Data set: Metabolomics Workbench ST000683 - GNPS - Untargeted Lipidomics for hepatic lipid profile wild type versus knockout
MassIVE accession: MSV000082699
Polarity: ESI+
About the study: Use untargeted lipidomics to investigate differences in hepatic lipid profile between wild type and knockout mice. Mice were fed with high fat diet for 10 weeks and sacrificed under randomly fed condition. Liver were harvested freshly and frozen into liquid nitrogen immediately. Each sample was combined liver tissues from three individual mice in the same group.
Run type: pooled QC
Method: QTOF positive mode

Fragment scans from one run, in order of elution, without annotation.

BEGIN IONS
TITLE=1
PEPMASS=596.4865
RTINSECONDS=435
297.2414 4
299.2581 29
311.2581 33
323.2210 14
325.2735 39
337.2739 27
339.2917 7
561.4861 100
579.4707 21
END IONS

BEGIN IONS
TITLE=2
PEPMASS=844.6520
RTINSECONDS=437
184.0745 11
786.5997 100
END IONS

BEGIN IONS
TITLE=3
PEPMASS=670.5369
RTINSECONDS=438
251.2366 2
293.2252 3
311.2401 7
325.2750 61
385.2743 16
635.4930 9
635.5350 3
653.5095 20
670.5353 100
END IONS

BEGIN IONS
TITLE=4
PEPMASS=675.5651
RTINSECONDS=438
59.0627 15
534.5250 3
557.1618 3
577.4958 2
616.1762 56
617.1591 2
675.5609 100
END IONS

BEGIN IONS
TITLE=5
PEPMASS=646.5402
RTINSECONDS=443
203.1795 4
269.2263 6
287.2370 11
313.2703 6
325.2731 58
327.2908 2
337.2797 3
339.2913 9
361.2713 11
373.2407 3
611.5023 29
629.5102 38
646.5339 100
END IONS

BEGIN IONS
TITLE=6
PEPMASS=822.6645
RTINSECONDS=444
184.0734 18
681.5776 100
END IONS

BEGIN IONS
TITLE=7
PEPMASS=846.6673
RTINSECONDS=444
184.0733 11
788.6146 100
846.6655 22
END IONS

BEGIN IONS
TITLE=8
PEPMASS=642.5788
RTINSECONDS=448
227.1809 7
264.2662 33
270.2296 7
293.2274 18
294.2303 21
311.2388 43
312.2414 46
313.2745 95
314.2777 100
385.2745 13
386.2778 15
606.5659 9
624.5092 36
624.5687 66
END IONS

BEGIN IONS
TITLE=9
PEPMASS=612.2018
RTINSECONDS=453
311.2574 8
312.2611 14
313.2716 47
314.2762 60
315.2791 39
337.2728 31
338.2763 56
339.2810 49
340.2923 21
341.2951 15
575.5021 6
576.5058 20
577.5068 100
595.5193 14
END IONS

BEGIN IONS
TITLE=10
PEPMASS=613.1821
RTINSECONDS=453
313.2706 18
314.2763 33
315.2797 32
316.2822 14
337.2725 10
338.2769 27
339.2806 34
340.2853 24
341.2950 9
576.5063 8
577.5094 18
578.5113 100
596.5199 10
613.1821 8
END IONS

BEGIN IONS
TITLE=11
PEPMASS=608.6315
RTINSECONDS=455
311.2569 22
313.2734 26
337.2725 34
383.1417 12
384.1436 14
439.2070 16
440.2093 36
495.2618 33
496.2690 100
552.3328 87
573.4885 79
575.5000 16
590.5952 22
591.5020 15
END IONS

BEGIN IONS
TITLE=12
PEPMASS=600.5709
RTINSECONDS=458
236.2397 2
252.2656 2
262.2529 10
264.2675 13
282.2813 2
299.2567 1
300.2624 1
314.2769 2
340.2959 1
341.3013 1
565.5043 5
570.5673 1
582.5590 6
600.5651 100
END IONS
